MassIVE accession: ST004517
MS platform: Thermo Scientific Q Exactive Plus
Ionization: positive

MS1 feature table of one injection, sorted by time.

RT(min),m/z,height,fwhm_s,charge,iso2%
18.09,143.981,5.4e5,6,-,-
18.09,114.016,5.2e5,5,-,-
18.10,110.518,1.9e6,7,-,-
18.10,112.967,1.9e6,8,1,55
18.10,137.987,1.6e6,7,-,-
18.10,108.517,1.5e6,11,-,-
18.10,153.993,1.5e6,5,1,57
18.10,88.509,1.5e6,8,-,-
18.10,131.533,1.2e6,4,-,-
18.10,130.533,1.2e6,5,-,-
18.10,90.526,1.0e6,6,-,-
18.10,158.986,1.0e6,8,-,-
18.10,117.959,9.1e5,12,-,-
18.10,98.961,8.4e5,7,-,-
18.10,181.014,7.8e5,5,-,-
18.10,167.986,5.9e5,4,-,-
18.10,203.021,5.7e5,7,-,-
18.10,179.985,5.4e5,7,-,-
18.10,130.521,4.9e5,10,-,-
18.11,172.956,3.6e6,4,-,-
18.11,92.037,3.4e6,13,1,20
18.11,84.081,2.7e6,9,-,-
18.11,174.953,1.1e6,4,-,-
18.11,131.929,8.6e5,3,-,-
18.11,102.034,8.2e5,5,-,-
18.11,100.014,5.9e5,5,-,-
18.12,111.968,2.8e6,8,-,-
18.12,152.995,2.6e6,6,-,-
18.12,99.012,2.3e6,7,-,-
18.12,223.988,2.3e6,14,-,-
18.12,107.517,1.6e6,9,-,-
18.12,99.010,1.2e6,9,-,-
18.12,318.886,8.3e5,4,-,-
18.12,110.016,7.8e5,7,-,-
18.12,196.016,7.4e5,7,-,-
18.12,213.983,7.1e5,3,-,-
18.12,110.017,6.4e5,5,-,-
18.12,109.524,6.2e5,5,-,-
18.12,96.961,6.1e5,4,-,-
18.12,119.025,5.3e5,6,-,-
